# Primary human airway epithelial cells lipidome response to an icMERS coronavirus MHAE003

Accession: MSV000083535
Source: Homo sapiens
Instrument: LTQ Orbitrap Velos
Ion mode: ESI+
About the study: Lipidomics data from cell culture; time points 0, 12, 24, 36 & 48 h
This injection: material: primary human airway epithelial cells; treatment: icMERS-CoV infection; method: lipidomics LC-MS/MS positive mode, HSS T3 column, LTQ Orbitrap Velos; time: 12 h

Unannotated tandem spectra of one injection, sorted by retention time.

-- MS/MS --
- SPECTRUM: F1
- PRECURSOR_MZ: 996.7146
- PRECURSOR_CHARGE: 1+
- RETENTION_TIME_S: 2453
#MZ	INTENSITY
255.3107	100
256.2332	5
979.9429	21

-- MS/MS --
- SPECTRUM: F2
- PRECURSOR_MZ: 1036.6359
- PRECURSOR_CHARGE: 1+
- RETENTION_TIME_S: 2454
#MZ	INTENSITY
874.8534	100
875.9000	20

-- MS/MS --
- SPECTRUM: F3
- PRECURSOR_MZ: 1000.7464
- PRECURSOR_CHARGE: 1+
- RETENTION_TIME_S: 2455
#MZ	INTENSITY
227.2270	52
255.2592	100
256.1001	4
299.3116	5
359.3592	5
387.4646	5
983.9734	9

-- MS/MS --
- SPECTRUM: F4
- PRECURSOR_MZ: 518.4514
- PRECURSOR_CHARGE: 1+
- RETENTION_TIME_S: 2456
#MZ	INTENSITY
251.2924	12
291.2846	30
389.6584	7
407.4182	15
459.5428	5
460.6607	11
462.5348	9
473.5437	38
474.4851	6
486.5617	6
500.6593	36
501.6116	100
502.7220	13
503.6902	6

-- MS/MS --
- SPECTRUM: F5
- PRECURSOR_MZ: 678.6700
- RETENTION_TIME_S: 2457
#MZ	INTENSITY
133.0854	6
184.0729	100
185.0766	20
186.0771	10

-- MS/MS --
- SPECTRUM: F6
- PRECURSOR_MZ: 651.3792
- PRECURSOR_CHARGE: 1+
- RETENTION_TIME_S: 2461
#MZ	INTENSITY
184.0730	10
483.1924	12
539.2544	100
595.3170	55
651.3800	12

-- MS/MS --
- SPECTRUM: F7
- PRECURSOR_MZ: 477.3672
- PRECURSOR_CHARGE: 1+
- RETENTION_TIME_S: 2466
#MZ	INTENSITY
109.1359	17
293.3306	10
337.2983	11
339.3802	10
351.3379	13
377.4492	17
392.4762	23
403.4903	18
416.9383	15
419.5010	46
420.6583	11
421.4977	100
422.2494	14
458.7001	53

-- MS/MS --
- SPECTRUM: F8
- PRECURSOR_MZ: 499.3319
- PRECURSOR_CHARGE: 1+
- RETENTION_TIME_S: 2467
#MZ	INTENSITY
387.2073	13
443.2697	100
499.3325	18

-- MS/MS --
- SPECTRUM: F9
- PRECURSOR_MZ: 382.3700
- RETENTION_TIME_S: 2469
#MZ	INTENSITY
310.3810	100
337.6822	4
364.4471	95

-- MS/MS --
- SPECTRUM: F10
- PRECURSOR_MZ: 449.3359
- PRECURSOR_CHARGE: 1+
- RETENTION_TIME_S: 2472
#MZ	INTENSITY
120.1561	5
123.1642	11
147.0925	21
148.0985	9
151.1756	7
165.1078	100
165.9705	6
183.1708	50
375.3368	7
389.4620	11
393.4265	56
405.4755	6
430.7672	15
433.2773	8

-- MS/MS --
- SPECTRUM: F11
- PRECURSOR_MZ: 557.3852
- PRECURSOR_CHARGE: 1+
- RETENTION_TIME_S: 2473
#MZ	INTENSITY
106.9211	4
109.1005	6
123.0794	6
133.0864	5
153.8158	5
240.2182	5
295.1451	23
307.1087	5
363.1698	7
389.1851	10
445.2483	100
501.3113	98
513.0303	5
538.5523	8

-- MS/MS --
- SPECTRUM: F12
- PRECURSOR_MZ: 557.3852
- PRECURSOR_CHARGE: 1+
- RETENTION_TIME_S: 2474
#MZ	INTENSITY
371.3067	7
435.8620	5
445.4852	9
475.7145	4
497.5047	7
499.5002	5
500.5554	13
501.5497	100
502.3800	4
538.8205	30
539.6863	70
540.6811	14
548.9062	8

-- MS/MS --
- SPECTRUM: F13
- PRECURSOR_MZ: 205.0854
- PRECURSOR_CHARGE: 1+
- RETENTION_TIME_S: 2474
#MZ	INTENSITY
146.1040	4
148.0518	23
149.1593	100
159.1542	6
161.1982	13
163.1545	41
164.1967	7
188.1361	11

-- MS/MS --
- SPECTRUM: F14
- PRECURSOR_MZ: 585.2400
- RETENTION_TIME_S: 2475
#MZ	INTENSITY
211.2530	27
340.1000	19
529.5308	6
566.6927	13
567.7490	33
568.3681	100

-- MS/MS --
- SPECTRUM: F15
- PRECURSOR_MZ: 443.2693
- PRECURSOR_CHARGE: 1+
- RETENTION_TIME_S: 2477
#MZ	INTENSITY
387.3154	100
387.9948	8
425.5186	8

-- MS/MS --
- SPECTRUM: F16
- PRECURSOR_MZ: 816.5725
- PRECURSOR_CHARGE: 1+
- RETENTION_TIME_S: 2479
#MZ	INTENSITY
184.1238	12
631.7625	100
632.7886	4
662.7716	5
702.8296	6
756.7200	6
757.7217	6
758.8159	4
780.8698	9
782.8259	21
798.8027	70
799.9167	13

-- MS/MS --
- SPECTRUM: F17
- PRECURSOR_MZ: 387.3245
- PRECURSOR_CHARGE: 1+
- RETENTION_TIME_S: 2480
#MZ	INTENSITY
149.1705	15
173.1805	100
189.1458	11
203.1916	14
219.2642	92
220.0379	12
261.3123	11
331.2888	68
332.1129	6
341.7474	4
343.6833	5
370.4268	5

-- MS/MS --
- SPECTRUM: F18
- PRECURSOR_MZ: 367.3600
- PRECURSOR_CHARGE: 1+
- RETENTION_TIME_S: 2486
#MZ	INTENSITY
95.0983	20
123.1187	29
125.1141	19
151.1408	17
171.1703	15
227.2672	62
267.2617	19
283.3422	100
297.3328	44
307.3386	25
310.6765	15
311.3832	78
339.3707	20
350.4063	53

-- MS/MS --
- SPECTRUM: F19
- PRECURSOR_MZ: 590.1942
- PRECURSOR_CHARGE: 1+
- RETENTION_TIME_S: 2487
#MZ	INTENSITY
447.4385	8
473.5235	7
477.5175	6
529.9047	9
530.7004	8
531.8117	11
532.7341	10
533.7790	12
534.6308	6
553.6957	9
554.8857	6
571.6729	41
572.7108	55
573.5988	100

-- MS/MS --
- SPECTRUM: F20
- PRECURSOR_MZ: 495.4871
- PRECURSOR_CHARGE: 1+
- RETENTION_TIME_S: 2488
#MZ	INTENSITY
301.3498	5
355.4307	4
433.4393	5
435.5128	9
436.4365	5
437.5079	9
439.3886	56
440.4673	6
448.7565	8
453.8203	7
459.7752	10
477.5811	100
478.5299	19
480.6836	16

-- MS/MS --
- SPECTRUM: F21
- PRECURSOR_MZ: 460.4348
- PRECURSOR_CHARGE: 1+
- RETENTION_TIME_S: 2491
#MZ	INTENSITY
111.1367	4
113.0712	23
125.1545	4
131.1243	100
404.4573	12
443.4967	11

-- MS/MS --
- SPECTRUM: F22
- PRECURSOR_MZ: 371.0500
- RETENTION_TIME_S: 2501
#MZ	INTENSITY
116.9678	28
195.0357	100
268.9492	8
282.3149	10
300.3254	32
310.9962	6

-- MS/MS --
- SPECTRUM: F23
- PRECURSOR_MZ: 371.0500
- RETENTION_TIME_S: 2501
#MZ	INTENSITY
195.0677	29
203.2239	6
241.2849	5
269.1100	6
295.2161	14
299.3509	4
311.2844	11
313.1227	7
314.3161	56
315.3520	19
329.1295	100
353.3605	56
354.4068	8
355.2485	31

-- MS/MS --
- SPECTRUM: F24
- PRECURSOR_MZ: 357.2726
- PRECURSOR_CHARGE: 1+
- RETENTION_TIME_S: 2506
#MZ	INTENSITY
100.1119	2
184.2061	1
212.2366	1
296.3303	2
300.3242	1
326.3410	2
327.3450	1
338.3767	1
357.2732	100

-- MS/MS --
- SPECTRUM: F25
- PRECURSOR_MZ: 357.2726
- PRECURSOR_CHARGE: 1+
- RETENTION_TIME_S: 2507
#MZ	INTENSITY
115.1396	13
133.1016	8
189.2434	9
203.2249	10
227.2741	8
245.3009	31
247.2849	12
256.2189	8
273.3259	18
286.7122	8
311.3765	8
312.3833	12
339.3513	100
340.4135	29

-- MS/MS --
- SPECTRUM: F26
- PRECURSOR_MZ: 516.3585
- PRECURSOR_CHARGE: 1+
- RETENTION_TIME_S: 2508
#MZ	INTENSITY
169.1561	14
355.6504	18
411.4463	8
435.5150	11
453.5416	13
456.4217	11
458.5304	22
459.4627	21
460.5264	100
470.8080	9
471.5049	28
480.5707	16
488.8667	8
501.6591	8

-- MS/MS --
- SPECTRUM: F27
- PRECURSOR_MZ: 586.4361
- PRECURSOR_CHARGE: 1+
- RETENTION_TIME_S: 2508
#MZ	INTENSITY
100.1116	73
109.1009	100
111.1157	47
123.0798	63
131.9122	49
147.8747	49
194.8911	54
242.0245	45
283.1647	41
366.8224	57
393.0349	47
444.2751	76

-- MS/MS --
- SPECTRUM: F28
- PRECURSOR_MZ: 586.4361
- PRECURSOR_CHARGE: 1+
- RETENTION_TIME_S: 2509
#MZ	INTENSITY
471.4557	7
475.6524	10
499.4701	13
500.4899	17
502.2146	24
527.6398	17
529.5931	21
530.5450	12
531.5994	13
541.7134	8
551.4794	16
568.9240	17
569.6868	100
570.5630	23

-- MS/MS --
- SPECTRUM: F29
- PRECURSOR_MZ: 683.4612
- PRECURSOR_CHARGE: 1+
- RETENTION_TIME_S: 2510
#MZ	INTENSITY
146.9813	14
314.3409	31
370.4030	37
500.4422	100
624.4340	49

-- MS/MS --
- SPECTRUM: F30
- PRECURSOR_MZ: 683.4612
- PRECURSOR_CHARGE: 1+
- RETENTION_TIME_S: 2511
#MZ	INTENSITY
624.6127	100
665.7080	9
666.6091	7

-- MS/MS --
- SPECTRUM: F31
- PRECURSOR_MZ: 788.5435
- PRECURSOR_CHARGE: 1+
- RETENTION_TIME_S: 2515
#MZ	INTENSITY
184.1151	25
433.3419	24
463.3938	14
603.7623	100
675.8292	4
752.8889	4
770.7887	18
771.8105	6

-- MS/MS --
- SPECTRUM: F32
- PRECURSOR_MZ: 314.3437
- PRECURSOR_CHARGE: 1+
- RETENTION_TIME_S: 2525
#MZ	INTENSITY
297.1117	100
298.0159	4

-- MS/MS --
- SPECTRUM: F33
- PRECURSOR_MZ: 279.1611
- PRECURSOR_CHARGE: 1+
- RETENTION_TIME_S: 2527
#MZ	INTENSITY
149.0947	21
205.1203	100
205.8477	10

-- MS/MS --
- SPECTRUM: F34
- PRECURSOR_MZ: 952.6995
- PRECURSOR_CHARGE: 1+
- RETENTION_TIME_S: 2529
#MZ	INTENSITY
227.2597	67
227.9405	8
255.2994	100
255.9421	10
487.4943	5
935.8809	21

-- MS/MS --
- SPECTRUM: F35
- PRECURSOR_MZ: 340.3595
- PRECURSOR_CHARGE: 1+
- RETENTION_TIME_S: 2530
#MZ	INTENSITY
137.0762	6
198.1840	5
211.2452	5
222.2414	4
255.2257	6
258.2476	5
297.3230	8
304.2424	18
305.3695	10
312.2886	16
322.3803	100

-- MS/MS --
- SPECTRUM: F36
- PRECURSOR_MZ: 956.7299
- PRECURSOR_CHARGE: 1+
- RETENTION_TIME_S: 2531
#MZ	INTENSITY
227.2708	100
228.0406	17
271.3313	5
299.3419	6
359.3789	5
387.4405	7
939.0067	8
939.9584	13

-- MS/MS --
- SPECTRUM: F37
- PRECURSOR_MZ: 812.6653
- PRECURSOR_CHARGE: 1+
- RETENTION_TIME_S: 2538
#MZ	INTENSITY
120.9656	10
184.0727	80
207.9973	100
272.2742	4
326.3402	29
327.3447	5
375.2065	18
431.2707	21
487.3361	6
605.5463	27
627.5320	13
733.6138	4

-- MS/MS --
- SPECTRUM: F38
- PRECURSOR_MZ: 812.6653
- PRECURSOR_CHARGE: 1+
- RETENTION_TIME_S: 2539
#MZ	INTENSITY
431.4524	14
487.5496	100

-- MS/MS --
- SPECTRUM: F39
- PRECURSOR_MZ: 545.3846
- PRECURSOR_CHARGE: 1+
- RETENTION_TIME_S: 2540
#MZ	INTENSITY
220.9663	6
308.3750	8
461.5115	5
485.6725	6
486.6539	11
487.5908	100
490.6611	12
501.5359	18
504.5155	6
511.7791	5
518.4865	8
527.7765	22
528.6891	43
529.6396	67

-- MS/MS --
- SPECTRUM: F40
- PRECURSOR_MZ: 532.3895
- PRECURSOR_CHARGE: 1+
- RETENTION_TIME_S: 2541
#MZ	INTENSITY
375.2072	63
431.2700	100
487.3321	52

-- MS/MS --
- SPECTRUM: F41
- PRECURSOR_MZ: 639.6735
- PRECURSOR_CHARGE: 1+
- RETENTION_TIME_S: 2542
#MZ	INTENSITY
515.5620	16
542.7739	14
554.3227	13
558.8400	13
565.5626	13
579.6491	47
581.7180	36
583.5250	71
594.6349	12
597.6006	12
604.0425	14
607.7581	16
621.7009	100
622.6656	41

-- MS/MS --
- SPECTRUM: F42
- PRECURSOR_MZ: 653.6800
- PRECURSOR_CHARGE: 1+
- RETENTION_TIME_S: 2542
#MZ	INTENSITY
133.0855	4
227.1997	12
255.2312	100
256.2363	9
283.2628	14
326.3420	6
327.3425	13
328.3468	6
340.3586	4
621.5101	42

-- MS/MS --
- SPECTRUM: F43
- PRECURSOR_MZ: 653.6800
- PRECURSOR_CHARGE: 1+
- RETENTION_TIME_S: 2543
#MZ	INTENSITY
227.2564	12
283.2975	23
458.2597	7
568.4996	11
579.7964	7
593.6705	26
595.7365	16
597.6548	25
609.7653	8
617.7053	11
621.7215	100
635.1694	13
635.7899	42
636.5770	30

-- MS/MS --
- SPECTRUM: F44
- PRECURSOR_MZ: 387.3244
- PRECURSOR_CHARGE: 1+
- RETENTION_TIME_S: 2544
#MZ	INTENSITY
201.2058	100
201.9261	6
217.2380	5
219.1972	8
243.2628	8

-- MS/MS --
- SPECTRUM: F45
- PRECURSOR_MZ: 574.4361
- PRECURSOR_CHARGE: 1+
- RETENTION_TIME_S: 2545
#MZ	INTENSITY
339.3927	11
462.5598	30
487.5538	38
488.5226	51
490.7116	10
515.5978	9
517.7402	14
519.6887	15
529.6711	10
530.6520	14
539.8051	12
556.6728	22
557.6942	100
558.6395	23

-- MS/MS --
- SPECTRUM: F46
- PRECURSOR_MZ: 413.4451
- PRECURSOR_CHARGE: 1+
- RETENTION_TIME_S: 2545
#MZ	INTENSITY
103.0754	100
114.9667	22
149.0574	36
151.1693	19
175.9874	22
176.0313	22
224.0249	28
305.8885	22
307.9384	24
326.3386	33
344.9748	37
354.3687	44
380.3928	31

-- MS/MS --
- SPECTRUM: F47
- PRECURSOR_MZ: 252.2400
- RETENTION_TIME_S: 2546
#MZ	INTENSITY
113.1453	14
138.1666	100
138.8337	18
141.0146	4
155.1536	20
180.9231	68

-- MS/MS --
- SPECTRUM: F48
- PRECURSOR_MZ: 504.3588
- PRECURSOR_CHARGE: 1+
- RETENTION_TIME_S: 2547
#MZ	INTENSITY
227.2833	7
265.3250	5
282.0026	7
391.4564	4
392.4669	11
444.7245	7
446.4797	9
447.5005	30
448.4546	100
459.5384	8
470.6805	4
486.5871	49
487.5789	45

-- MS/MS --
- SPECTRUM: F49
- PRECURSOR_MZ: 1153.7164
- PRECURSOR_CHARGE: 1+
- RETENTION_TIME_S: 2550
#MZ	INTENSITY
785.5697	47
789.9423	44
819.9729	55
824.1407	59
827.6151	38
850.6835	49
956.6995	54
1010.8790	34
1014.0403	62
1035.7150	40
1061.9009	36
1068.8768	43
1107.3077	45
1110.2128	100

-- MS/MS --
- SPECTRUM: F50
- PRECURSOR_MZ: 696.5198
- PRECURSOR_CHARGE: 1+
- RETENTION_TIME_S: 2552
#MZ	INTENSITY
153.1754	7
333.3357	35
364.3860	100
555.6473	15
572.7803	7
597.7755	11
598.7629	10
611.2881	7
636.8035	19
637.6741	12
640.7016	7
659.8887	10
678.7227	46
679.5965	23

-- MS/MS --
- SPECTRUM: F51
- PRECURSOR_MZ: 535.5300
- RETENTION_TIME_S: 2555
#MZ	INTENSITY
95.0857	5
109.1009	4
367.1432	5
423.2071	100
434.2870	5
479.2702	52
490.3408	7

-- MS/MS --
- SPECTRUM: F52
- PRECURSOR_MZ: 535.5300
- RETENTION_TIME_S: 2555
#MZ	INTENSITY
281.1529	18
423.4200	11
475.5329	13
479.4759	100
499.7000	7
503.3049	34
517.6505	47
519.2325	96
519.9920	5

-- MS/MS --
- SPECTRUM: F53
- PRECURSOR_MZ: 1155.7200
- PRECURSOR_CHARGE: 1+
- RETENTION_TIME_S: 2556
#MZ	INTENSITY
338.3112	51
526.7115	57
607.5340	73
620.8890	69
699.8119	59
747.9303	69
815.8657	68
848.8838	71
1002.0599	54
1023.0725	52
1054.2366	76
1074.1705	59
1095.9880	100
1137.8883	49

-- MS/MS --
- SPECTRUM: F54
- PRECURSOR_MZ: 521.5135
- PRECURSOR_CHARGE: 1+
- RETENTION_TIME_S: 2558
#MZ	INTENSITY
197.2324	14
209.1802	16
237.2892	34
251.2344	10
377.7782	14
405.4609	14
459.4781	10
463.5486	81
476.6794	11
485.5943	30
491.7577	79
504.5317	100
505.3737	10
506.7006	10

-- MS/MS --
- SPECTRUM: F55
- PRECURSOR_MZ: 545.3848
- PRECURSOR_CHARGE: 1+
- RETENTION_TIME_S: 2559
#MZ	INTENSITY
306.1541	7
363.3860	7
433.2944	7
471.7446	9
479.3881	6
487.5704	16
489.4316	100
499.8456	6
500.5886	10
510.3454	6
515.7230	9
526.8363	32
527.6885	86
528.6417	7

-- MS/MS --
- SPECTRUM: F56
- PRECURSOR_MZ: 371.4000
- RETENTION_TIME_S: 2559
#MZ	INTENSITY
116.9678	15
195.0357	100
268.9496	6
285.0099	4
301.3290	8
310.9965	7
329.0067	9
355.0686	5

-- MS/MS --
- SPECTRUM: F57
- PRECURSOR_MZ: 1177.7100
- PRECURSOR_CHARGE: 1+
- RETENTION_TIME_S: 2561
#MZ	INTENSITY
884.6056	14
885.6078	41
886.6105	100
1133.7151	9
1177.7047	8

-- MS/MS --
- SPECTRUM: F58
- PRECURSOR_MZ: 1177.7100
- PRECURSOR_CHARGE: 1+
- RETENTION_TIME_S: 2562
#MZ	INTENSITY
884.9188	16
885.9288	45
886.8853	100
887.7360	4
1160.0312	7

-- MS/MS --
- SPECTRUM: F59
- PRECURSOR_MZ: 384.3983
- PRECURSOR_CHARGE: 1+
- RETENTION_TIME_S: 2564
#MZ	INTENSITY
103.0751	33
272.2944	13
298.3098	6
310.3099	44
323.3299	100
338.3419	7
354.3716	17
366.3714	34

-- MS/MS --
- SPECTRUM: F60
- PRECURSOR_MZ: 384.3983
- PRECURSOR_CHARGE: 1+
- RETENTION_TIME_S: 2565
#MZ	INTENSITY
128.1343	14
137.1801	7
154.1907	9
155.2043	15
175.1068	56
188.1357	11
244.2778	8
298.3698	23
327.3830	24
328.3696	39
334.2649	7
337.4012	100
355.3817	10
365.4102	19

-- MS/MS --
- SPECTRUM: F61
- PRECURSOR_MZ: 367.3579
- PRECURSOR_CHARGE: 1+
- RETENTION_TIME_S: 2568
#MZ	INTENSITY
111.1492	41
137.0951	13
157.0521	13
181.2189	34
191.2182	16
213.2639	51
335.6873	28
350.1517	100

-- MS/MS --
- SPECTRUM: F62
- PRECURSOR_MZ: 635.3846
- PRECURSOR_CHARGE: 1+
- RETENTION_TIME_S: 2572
#MZ	INTENSITY
457.4422	31
513.5255	10
523.4792	5
579.5275	100

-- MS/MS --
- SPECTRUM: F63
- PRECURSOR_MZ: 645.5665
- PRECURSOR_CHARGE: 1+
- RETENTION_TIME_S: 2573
#MZ	INTENSITY
526.6115	4
558.6663	100
585.7037	5
587.6525	19
627.7225	21
628.6249	18

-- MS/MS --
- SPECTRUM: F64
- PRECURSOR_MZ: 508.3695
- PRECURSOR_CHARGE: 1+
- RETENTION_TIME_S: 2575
#MZ	INTENSITY
140.1066	11
314.3412	100
490.4682	10

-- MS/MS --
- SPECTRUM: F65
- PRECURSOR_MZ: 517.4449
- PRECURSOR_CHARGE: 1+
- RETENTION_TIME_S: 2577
#MZ	INTENSITY
405.4772	100
406.1001	7

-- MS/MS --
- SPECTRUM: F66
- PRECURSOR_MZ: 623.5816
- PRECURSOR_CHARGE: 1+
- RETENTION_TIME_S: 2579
#MZ	INTENSITY
286.2975	100
511.3856	4
547.6763	35
563.6792	6
565.6940	4
567.5336	34
605.6329	18
606.6084	14

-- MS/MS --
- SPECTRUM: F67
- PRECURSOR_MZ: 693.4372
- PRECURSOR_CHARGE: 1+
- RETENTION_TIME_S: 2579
#MZ	INTENSITY
184.0730	100
185.0766	4
401.1873	8
457.2491	20
525.2390	16
535.2973	5
579.3220	16
581.3010	12
635.3843	16
637.3655	5
665.4313	30
693.4310	10

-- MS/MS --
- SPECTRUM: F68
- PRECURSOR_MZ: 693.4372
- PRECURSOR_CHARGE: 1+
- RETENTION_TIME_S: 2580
#MZ	INTENSITY
184.0589	14
581.5339	15
635.5482	100
636.6869	8
637.5402	64
647.6839	9
665.6196	35
674.7692	7
675.6691	34
676.7986	6

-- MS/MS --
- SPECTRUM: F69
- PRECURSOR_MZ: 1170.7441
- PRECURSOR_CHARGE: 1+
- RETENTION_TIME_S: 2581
#MZ	INTENSITY
548.5021	39
879.9032	52
897.7534	35
924.4569	37
1086.3110	100
1088.0593	50
1112.2054	51
1127.2218	73
1139.1650	53
1140.0013	35
1140.9735	64
1149.9606	73
1152.9807	84
1159.2712	41

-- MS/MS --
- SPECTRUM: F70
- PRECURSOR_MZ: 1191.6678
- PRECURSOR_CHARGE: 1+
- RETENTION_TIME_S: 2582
#MZ	INTENSITY
170.9961	7
261.0275	100
279.0382	36
321.0486	17
380.2462	16
542.2987	67
900.5784	46
1147.6835	4
1191.6694	6

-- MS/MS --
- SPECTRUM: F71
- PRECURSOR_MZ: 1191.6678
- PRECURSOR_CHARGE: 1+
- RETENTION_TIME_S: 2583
#MZ	INTENSITY
542.5026	31
780.7628	10
882.8859	5
900.8500	100
901.5708	4
1174.0690	16

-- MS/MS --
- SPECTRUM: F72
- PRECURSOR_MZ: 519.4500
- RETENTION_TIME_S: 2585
#MZ	INTENSITY
251.2772	5
407.4817	100
463.4292	9
501.6114	9
504.6046	18

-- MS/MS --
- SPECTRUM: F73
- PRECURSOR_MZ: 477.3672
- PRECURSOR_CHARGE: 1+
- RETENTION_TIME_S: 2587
#MZ	INTENSITY
151.1897	13
165.2135	19
293.2916	8
361.3422	8
375.6822	11
392.3763	7
407.5008	7
418.8774	8
421.4183	100
430.7340	8
435.6919	8
442.6628	8
458.5572	49
460.5230	75

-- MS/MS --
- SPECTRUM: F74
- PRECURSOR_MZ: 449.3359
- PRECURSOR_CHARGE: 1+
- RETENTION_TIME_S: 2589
#MZ	INTENSITY
123.1628	16
151.1996	8
267.3271	8
323.3240	13
373.4465	8
389.4120	14
391.4694	23
392.4396	9
393.4373	100
407.4715	7
417.4637	12
430.6695	21
432.3499	17
433.1734	14

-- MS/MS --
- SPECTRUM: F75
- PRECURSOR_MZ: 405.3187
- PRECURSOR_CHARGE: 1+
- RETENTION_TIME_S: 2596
#MZ	INTENSITY
153.1711	4
207.2049	6
250.3004	8
252.9799	6
320.6551	4
321.3840	14
330.6962	7
331.3972	86
332.3622	12
349.4174	13
361.3651	4
369.3312	15
388.4220	35
390.4106	100

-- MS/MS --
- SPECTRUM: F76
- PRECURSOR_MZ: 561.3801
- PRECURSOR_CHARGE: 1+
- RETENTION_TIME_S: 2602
#MZ	INTENSITY
431.4225	9
448.6716	10
450.5235	6
487.7235	9
489.7759	11
501.6970	13
503.7269	17
504.7659	6
505.4607	17
515.7234	8
525.7724	8
542.6964	36
543.7073	100
544.6403	14

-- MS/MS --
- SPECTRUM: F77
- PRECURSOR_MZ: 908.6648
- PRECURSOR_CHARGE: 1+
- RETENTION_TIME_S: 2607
#MZ	INTENSITY
255.3066	100
255.9238	11
515.5521	4
891.8701	27

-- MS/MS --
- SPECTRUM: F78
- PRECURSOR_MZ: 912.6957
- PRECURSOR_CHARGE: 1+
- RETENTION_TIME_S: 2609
#MZ	INTENSITY
227.2347	62
227.8348	6
255.3209	100
387.4197	5
827.7340	5
895.9689	7

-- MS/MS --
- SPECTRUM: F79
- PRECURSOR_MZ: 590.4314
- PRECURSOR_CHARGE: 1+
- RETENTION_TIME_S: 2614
#MZ	INTENSITY
503.6980	10
505.6610	8
530.0250	8
530.7792	11
531.6882	8
532.6734	11
534.1133	11
534.7665	8
545.6255	6
554.8015	7
555.6620	7
571.8594	19
572.8210	71
573.6091	100

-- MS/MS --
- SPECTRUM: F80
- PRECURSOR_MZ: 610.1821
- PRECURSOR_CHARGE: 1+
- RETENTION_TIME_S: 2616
#MZ	INTENSITY
149.0446	19
167.0551	8
221.0839	29
239.0945	20
255.2314	4
281.0506	15
285.0091	40
299.0611	27
344.9757	8
355.0692	100
400.9839	11
415.0354	10
418.9944	11

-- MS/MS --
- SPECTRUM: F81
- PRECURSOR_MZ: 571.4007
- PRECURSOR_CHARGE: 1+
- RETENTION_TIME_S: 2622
#MZ	INTENSITY
371.4007	16
440.6620	9
482.6597	6
510.5477	6
514.8400	13
515.5885	20
525.8034	6
527.7573	13
535.6704	12
536.7144	7
552.7128	65
553.6837	100
554.5887	27
563.2885	17

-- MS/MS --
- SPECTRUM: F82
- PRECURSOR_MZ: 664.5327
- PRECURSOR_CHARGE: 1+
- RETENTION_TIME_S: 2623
#MZ	INTENSITY
184.1712	6
227.2646	100
227.9346	18
552.6028	10
607.7656	10
608.6282	71
646.8685	5
647.7208	16

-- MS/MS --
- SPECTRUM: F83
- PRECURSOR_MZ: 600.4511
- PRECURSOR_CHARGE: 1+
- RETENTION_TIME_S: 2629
#MZ	INTENSITY
377.4193	13
487.6640	18
502.7024	38
513.4865	62
526.7674	14
539.6031	18
542.5626	18
543.5680	19
544.6505	40
557.4355	13
558.5021	23
581.7610	38
582.8533	100
583.6682	59

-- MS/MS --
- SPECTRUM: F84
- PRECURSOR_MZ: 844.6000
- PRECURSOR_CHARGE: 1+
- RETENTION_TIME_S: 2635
#MZ	INTENSITY
146.9816	7
184.0727	100
199.1685	11
227.1994	28
228.2020	6
255.2344	5
283.0181	79
284.0207	10
302.9704	7
541.4238	7
562.4899	14
616.3066	4
659.5956	9
742.4222	5

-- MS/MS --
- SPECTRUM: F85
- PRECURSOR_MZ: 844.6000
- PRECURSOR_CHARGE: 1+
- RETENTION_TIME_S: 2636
#MZ	INTENSITY
283.2103	6
562.5639	6
584.8122	5
659.8354	100
698.8180	4
730.7367	11
808.8688	5
810.8359	12
826.8441	59
827.8523	4

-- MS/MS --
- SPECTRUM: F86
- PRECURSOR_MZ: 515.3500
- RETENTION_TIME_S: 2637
#MZ	INTENSITY
402.2262	8
403.1937	5
403.2329	11
458.2888	28
459.2917	100
515.3558	17

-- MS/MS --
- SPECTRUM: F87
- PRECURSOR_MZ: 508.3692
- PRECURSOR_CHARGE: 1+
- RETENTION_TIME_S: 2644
#MZ	INTENSITY
315.2318	47
472.6909	18
489.6787	12
490.6624	100
491.5591	18

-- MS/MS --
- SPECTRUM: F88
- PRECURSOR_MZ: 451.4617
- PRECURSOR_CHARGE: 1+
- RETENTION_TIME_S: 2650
#MZ	INTENSITY
99.1183	98
123.1494	36
140.1843	100
151.1941	7
155.2024	78
157.0046	7
181.1895	6
183.1927	7
185.2032	6
193.1996	7
323.3931	7
376.7173	8
419.6509	13
432.6567	10

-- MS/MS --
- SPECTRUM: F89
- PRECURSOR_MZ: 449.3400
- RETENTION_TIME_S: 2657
#MZ	INTENSITY
97.0335	7
109.0688	19
123.1446	28
165.1952	11
233.2934	6
289.3176	6
307.2705	6
389.6633	10
393.4630	100
403.7496	6
413.6797	25
421.7065	8
432.3591	24
433.2445	11

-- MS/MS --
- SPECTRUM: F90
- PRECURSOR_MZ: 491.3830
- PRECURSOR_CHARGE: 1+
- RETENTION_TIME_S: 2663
#MZ	INTENSITY
122.9997	31
221.2093	16
309.3176	17
350.7861	15
379.3613	21
403.3866	22
417.4604	55
419.4584	19
433.6902	100
435.4950	79
449.3877	23
459.5398	47
472.6612	66
474.5034	98

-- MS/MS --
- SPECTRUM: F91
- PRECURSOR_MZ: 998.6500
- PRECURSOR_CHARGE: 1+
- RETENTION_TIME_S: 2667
#MZ	INTENSITY
407.1588	11
492.4900	10
493.8426	10
626.6951	10
642.5276	13
791.7063	10
837.0786	14
878.8301	41
887.0801	10
911.9097	18
913.8669	44
938.8000	18
952.8297	12
980.8810	100
